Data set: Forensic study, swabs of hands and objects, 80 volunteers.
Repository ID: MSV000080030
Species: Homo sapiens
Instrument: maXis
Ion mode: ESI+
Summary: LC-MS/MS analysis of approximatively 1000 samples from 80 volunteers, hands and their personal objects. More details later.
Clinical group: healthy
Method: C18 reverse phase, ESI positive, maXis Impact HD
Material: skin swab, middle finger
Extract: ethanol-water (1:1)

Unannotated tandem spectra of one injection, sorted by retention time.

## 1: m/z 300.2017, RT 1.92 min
mass/charge	89.058	113.062	119.087	123.118	133.085	147.119	177.109	204.067	239.150	258.071	279.162	283.171	284.179	300.198
norm. int.	20	11	11	10	34	13	16	12	15	13	12	100	20	18

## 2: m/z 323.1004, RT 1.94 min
mass/charge	165.058	189.035	189.051	207.055	223.106	233.068	251.081	277.096	278.093	280.187	295.109	298.917	321.132	323.098
norm. int.	9	8	9	12	8	26	22	100	10	8	18	10	12	14

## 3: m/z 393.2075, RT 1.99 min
mass/charge	176.058	181.047	195.076	197.074	215.141	225.109	233.083	270.028	283.125	313.202	318.122	343.112	391.241	393.209
norm. int.	9	8	9	8	9	9	11	9	9	9	9	10	9	100

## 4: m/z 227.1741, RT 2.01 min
mass/charge	100.112	105.079	118.967	121.062	161.062	165.096	166.119	169.097	186.051	202.981	206.063	209.079	209.136	227.171
norm. int.	27	15	10	11	11	12	17	12	14	12	12	11	11	100

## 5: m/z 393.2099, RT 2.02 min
mass/charge	167.040	180.072	195.095	196.093	198.103	209.085	209.113	216.982	352.974	354.888	368.212	375.014	391.160	391.201
norm. int.	63	64	77	100	64	73	67	66	66	79	79	78	97	78

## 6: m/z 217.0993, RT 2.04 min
mass/charge	95.087	109.105	144.082	155.067	157.044	182.994	183.101	184.110	189.029	201.142	207.083	209.784	214.958	217.100
norm. int.	19	20	83	17	20	19	31	22	20	22	18	18	18	100

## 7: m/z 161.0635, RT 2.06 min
mass/charge	97.100	102.969	114.088	125.061	126.042	127.069	130.035	137.994	138.043	139.045	140.945	143.071	148.053	161.067
norm. int.	28	55	30	33	24	36	34	20	52	41	39	47	35	100

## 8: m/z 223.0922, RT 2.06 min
mass/charge	107.061	110.969	119.076	131.077	147.104	159.005	159.967	184.058	189.193	198.960	204.065	207.134	213.232	223.091
norm. int.	20	15	25	23	17	18	19	24	25	17	20	16	17	100

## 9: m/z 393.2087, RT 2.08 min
mass/charge	106.047	149.021	191.029	191.109	201.054	266.048	278.163	288.216	334.346	336.185	353.182	384.263	391.198	393.210
norm. int.	15	25	12	15	12	12	14	13	12	11	12	12	17	100

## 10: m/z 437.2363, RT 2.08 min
mass/charge	94.068	135.095	174.041	178.074	207.060	209.119	214.072	223.087	233.079	272.139	277.094	377.176	378.069	437.236
norm. int.	15	13	12	14	12	11	12	13	14	15	13	12	12	100

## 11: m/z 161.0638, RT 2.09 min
mass/charge	97.991	98.966	120.977	125.067	126.098	138.022	139.042	140.040	143.064	145.024	147.027	150.034	150.051	161.062
norm. int.	19	15	16	13	16	16	18	23	31	14	16	14	23	100

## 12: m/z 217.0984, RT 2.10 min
mass/charge	111.048	125.029	126.047	131.976	144.081	145.083	155.116	161.077	170.883	183.102	187.083	195.042	201.110	215.018
norm. int.	23	23	31	22	100	21	25	25	22	65	23	26	41	23

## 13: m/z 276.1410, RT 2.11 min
mass/charge	109.059	116.037	122.099	134.039	162.039	168.003	184.075	213.029	221.092	236.940	246.053	257.152	259.162	276.138
norm. int.	31	89	29	29	86	30	33	35	30	31	33	44	31	100

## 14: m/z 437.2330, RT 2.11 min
mass/charge	110.062	151.041	181.074	195.087	203.092	276.102	282.079	283.068	311.130	351.138	378.869	405.393	421.345	437.235
norm. int.	11	9	11	9	18	11	10	9	10	12	11	9	8	100

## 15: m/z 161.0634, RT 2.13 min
mass/charge	83.084	104.028	125.059	126.047	139.043	141.960	142.085	143.070	143.108	143.998	148.053	150.053	154.053	161.064
norm. int.	27	23	26	55	30	36	25	42	28	23	28	30	26	100

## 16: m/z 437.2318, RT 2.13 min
mass/charge	210.065	217.096	222.035	223.095	235.044	259.058	259.080	275.042	309.112	335.161	376.153	381.174	391.340	437.235
norm. int.	8	7	7	16	8	9	9	9	9	7	9	7	7	100

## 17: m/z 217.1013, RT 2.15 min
mass/charge	84.963	99.039	105.036	110.006	113.073	119.084	127.078	130.067	144.082	145.088	161.065	183.101	200.126	217.102
norm. int.	34	31	34	31	43	33	32	58	80	31	32	50	33	100

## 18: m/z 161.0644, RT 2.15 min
mass/charge	97.991	117.836	125.062	125.984	126.042	131.971	139.052	143.067	144.000	144.070	145.016	149.023	150.051	161.064
norm. int.	13	14	13	18	17	13	17	15	15	15	16	16	15	100

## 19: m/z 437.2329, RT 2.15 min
mass/charge	149.973	174.041	183.102	205.080	223.136	237.103	245.090	274.087	314.209	317.102	334.979	348.113	435.217	437.235
norm. int.	17	16	17	17	17	22	17	17	22	18	18	18	18	100

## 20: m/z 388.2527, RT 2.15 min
mass/charge	97.057	133.093	140.080	148.056	149.024	174.966	177.110	211.130	221.136	254.135	295.107	371.223	372.230	373.195
norm. int.	25	25	27	30	27	26	25	25	47	25	27	100	51	26

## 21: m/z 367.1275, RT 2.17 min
mass/charge	99.045	159.106	189.037	223.098	224.081	233.059	234.097	245.985	270.172	321.119	322.126	324.200	365.132	365.160
norm. int.	27	28	27	28	28	48	34	31	26	100	36	27	61	37

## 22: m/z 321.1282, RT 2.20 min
mass/charge	101.057	107.069	121.042	122.090	143.071	191.027	225.064	227.103	237.136	239.155	254.998	293.082	303.135	321.126
norm. int.	25	23	27	24	24	24	24	26	31	25	25	27	25	100

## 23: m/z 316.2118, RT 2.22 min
mass/charge	114.096	149.060	185.052	187.104	195.142	216.043	216.118	231.086	242.100	260.157	263.025	277.183	299.151	316.215
norm. int.	33	83	28	35	31	32	40	25	33	25	26	25	25	100

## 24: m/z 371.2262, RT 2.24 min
mass/charge	89.063	133.081	156.078	181.068	183.059	193.101	204.093	212.064	218.049	221.135	283.276	327.203	329.194	371.227
norm. int.	45	75	44	38	43	38	43	39	38	61	51	74	51	100

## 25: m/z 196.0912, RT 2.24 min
mass/charge	123.036	125.966	133.053	133.081	133.098	138.065	146.033	148.826	151.131	154.960	165.045	174.065	178.082	196.087
norm. int.	31	33	29	30	32	96	32	28	30	38	31	30	28	100

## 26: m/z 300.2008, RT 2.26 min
mass/charge	84.016	89.061	125.093	133.085	149.010	170.997	177.112	226.076	281.159	283.173	284.174	285.129	285.179	300.202
norm. int.	5	22	5	24	5	6	14	5	6	100	27	5	5	13

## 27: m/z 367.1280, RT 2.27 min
mass/charge	139.077	151.039	178.095	246.075	251.087	262.113	302.108	321.123	321.189	322.127	333.250	351.164	365.137	365.193
norm. int.	35	26	27	38	48	28	28	100	25	37	31	27	66	26

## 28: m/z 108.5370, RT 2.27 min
mass/charge	87.007	89.507	96.892	98.514
norm. int.	8	33	39	100

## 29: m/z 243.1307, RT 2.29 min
mass/charge	86.103	115.088	171.080	176.111	181.087	182.089	182.887	191.074	197.132	202.922	221.086	224.117	225.053	225.106
norm. int.	58	49	54	51	51	52	54	55	100	65	54	48	52	48

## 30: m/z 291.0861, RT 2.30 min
mass/charge	117.032	120.063	123.048	139.037	140.040	151.070	163.069	165.055	186.070	229.109	230.139	251.027	268.098	291.087
norm. int.	40	47	100	74	37	54	38	68	36	39	39	36	50	58

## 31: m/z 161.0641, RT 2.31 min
mass/charge	97.057	100.999	114.092	115.079	120.089	124.987	125.096	126.992	139.050	141.047	143.070	143.999	148.057	161.064
norm. int.	6	6	6	7	6	6	11	6	12	7	13	6	8	100

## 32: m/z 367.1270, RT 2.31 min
mass/charge	109.099	115.099	181.058	182.033	183.070	189.042	233.069	277.095	277.143	278.097	303.083	321.122	349.189	365.152
norm. int.	18	18	20	18	19	32	27	25	22	17	23	100	17	40

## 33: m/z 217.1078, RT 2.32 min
mass/charge	95.087	118.054	128.986	157.116	161.067	170.070	173.078	181.007	185.114	189.998	198.089	199.058	200.094	217.104
norm. int.	52	64	58	74	57	69	58	59	74	58	55	61	55	100

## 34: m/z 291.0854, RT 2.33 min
mass/charge	115.079	139.038	140.039	147.044	149.161	184.077	197.180	205.094	227.088	235.050	237.109	268.042	275.135	279.142
norm. int.	41	100	39	34	34	35	35	34	49	36	34	40	54	40

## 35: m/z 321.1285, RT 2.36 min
mass/charge	136.056	161.065	176.045	182.059	184.989	202.073	203.060	226.100	274.100	275.019	295.104	306.074	313.100	321.132
norm. int.	60	54	55	46	50	64	50	48	49	54	55	50	66	100

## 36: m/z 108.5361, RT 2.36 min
mass/charge	86.005	96.010	97.024	107.022
norm. int.	83	94	55	100

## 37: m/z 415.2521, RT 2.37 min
mass/charge	97.006	121.104	132.008	157.086	198.047	234.130	259.074	268.117	277.087	321.115	363.095	388.267	389.247	415.256
norm. int.	43	41	47	46	48	47	55	43	46	42	46	44	41	100

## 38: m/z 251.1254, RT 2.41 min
mass/charge	119.058	133.097	135.121	143.082	151.112	159.065	173.072	187.058	191.068	207.077	217.111	222.163	232.961	251.122
norm. int.	49	45	47	45	57	47	49	56	55	50	56	46	46	100

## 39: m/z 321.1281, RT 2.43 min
mass/charge	144.847	155.084	188.067	191.145	201.121	206.097	256.139	273.061	275.059	303.239	319.122	319.152	319.222	321.130
norm. int.	16	13	14	18	18	15	13	12	12	13	25	14	12	100

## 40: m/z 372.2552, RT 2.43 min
mass/charge	86.099	133.083	147.071	158.122	159.073	171.070	173.054	188.065	209.119	227.073	275.079	305.157	327.201	372.257
norm. int.	36	100	36	40	41	37	40	37	40	46	39	38	55	97

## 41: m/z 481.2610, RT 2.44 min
mass/charge	105.057	145.029	193.062	230.151	239.013	241.108	265.157	287.090	310.983	331.116	375.060	384.044	472.226	481.256
norm. int.	21	17	14	16	17	18	15	14	22	14	14	16	18	100

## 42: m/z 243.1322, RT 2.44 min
mass/charge	84.042	109.065	109.103	114.054	129.068	132.099	143.098	167.105	179.113	180.104	197.125	200.125	201.037	243.129
norm. int.	26	26	29	25	28	37	28	26	32	26	37	27	30	100

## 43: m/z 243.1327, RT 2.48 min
mass/charge	84.042	86.098	95.052	129.062	132.103	158.119	174.007	179.100	191.104	197.125	207.031	217.190	225.117	243.135
norm. int.	29	40	25	41	68	27	35	25	25	68	26	31	28	100

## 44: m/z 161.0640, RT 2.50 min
mass/charge	81.094	113.039	115.998	117.035	124.991	125.982	126.042	135.048	139.051	143.996	146.036	148.057	152.084	161.064
norm. int.	3	3	3	3	3	3	8	5	16	3	3	8	3	100

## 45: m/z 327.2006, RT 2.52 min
mass/charge	89.060	120.082	133.084	157.054	177.112	193.082	221.140	223.148	229.118	233.022	239.145	283.177	285.140	327.200
norm. int.	47	12	83	11	34	8	22	9	10	8	10	25	8	100

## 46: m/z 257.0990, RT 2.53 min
mass/charge	85.108	97.065	129.051	134.071	135.081	163.077	175.105	177.078	197.136	211.096	233.064	239.149	240.139	257.099
norm. int.	15	15	19	17	24	19	15	15	17	16	15	23	16	100

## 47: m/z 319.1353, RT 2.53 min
mass/charge	119.082	134.058	136.109	143.109	151.095	201.107	211.096	222.110	227.098	234.043	261.068	281.102	291.078	319.135
norm. int.	43	47	45	58	48	62	43	44	47	46	45	47	76	100

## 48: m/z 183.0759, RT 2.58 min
mass/charge	123.082	126.038	127.022	145.053	152.059	152.113	153.127	159.969	160.005	161.065	161.969	168.059	173.031	183.076
norm. int.	12	8	8	9	8	8	8	16	8	31	8	8	8	100

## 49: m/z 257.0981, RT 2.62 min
mass/charge	107.085	109.060	111.078	140.045	151.109	163.082	185.011	185.084	194.141	208.074	212.160	215.135	239.145	257.100
norm. int.	13	14	13	14	13	13	16	13	14	15	17	17	19	100

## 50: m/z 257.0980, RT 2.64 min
mass/charge	138.141	139.057	171.955	179.060	180.080	183.174	193.087	232.112	239.090	239.126	239.195	243.059	252.193	257.099
norm. int.	10	9	9	10	11	8	8	7	9	7	8	8	8	100

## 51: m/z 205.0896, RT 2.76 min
mass/charge	102.972	135.049	139.046	141.088	145.018	148.056	152.054	161.064	163.029	183.077	184.079	189.042	196.080	205.090
norm. int.	1	2	3	3	3	2	3	11	2	30	5	6	2	100

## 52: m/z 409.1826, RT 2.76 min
mass/charge	86.091	133.051	146.108	166.096	207.094	227.101	271.120	278.160	287.146	349.183	365.147	394.816	407.189	409.182
norm. int.	3	4	3	3	5	6	3	9	3	3	4	4	18	100

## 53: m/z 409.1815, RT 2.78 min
mass/charge	107.084	133.088	260.144	270.106	273.101	280.109	304.143	308.778	314.149	349.188	364.115	407.188	407.273	409.184
norm. int.	8	8	9	10	8	8	8	8	8	31	9	100	8	82

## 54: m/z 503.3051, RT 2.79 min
mass/charge	89.061	127.080	133.085	134.087	177.112	179.081	181.050	221.135	243.131	278.114	293.116	437.236	459.285	503.301
norm. int.	34	16	100	26	31	17	23	23	20	20	19	22	18	62

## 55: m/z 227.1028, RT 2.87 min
mass/charge	121.102	123.082	139.047	149.093	151.115	152.128	167.106	169.086	173.169	189.048	193.077	205.090	213.034	227.104
norm. int.	18	27	29	28	20	18	17	29	17	20	18	24	26	100

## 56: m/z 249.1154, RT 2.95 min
mass/charge	105.072	144.871	156.049	168.929	174.074	183.072	184.082	196.091	200.083	202.970	203.066	227.101	238.144	249.115
norm. int.	9	9	8	8	8	7	9	8	8	10	11	15	8	100

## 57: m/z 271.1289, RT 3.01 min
mass/charge	88.043	161.067	163.125	188.073	189.041	196.076	207.055	227.102	249.116	251.078	253.106	259.072	262.747	271.129
norm. int.	5	6	5	6	9	10	9	9	14	13	8	10	7	100

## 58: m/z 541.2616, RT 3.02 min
mass/charge	176.027	181.046	219.097	249.109	261.129	323.145	324.163	325.089	481.257	483.257	498.500	529.247	539.266	541.266
norm. int.	10	24	9	10	9	18	11	13	28	10	12	9	100	50

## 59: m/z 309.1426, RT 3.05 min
mass/charge	98.096	99.082	175.087	181.050	202.120	208.964	212.128	220.132	250.105	273.098	273.864	307.152	307.194	309.143
norm. int.	10	9	10	9	12	9	9	12	9	9	9	20	9	100

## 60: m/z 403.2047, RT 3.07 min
mass/charge	129.055	177.113	189.086	193.132	201.119	214.129	223.118	224.056	227.178	246.169	338.756	387.144	387.206	403.206
norm. int.	13	15	14	13	17	14	13	13	16	25	14	17	19	100
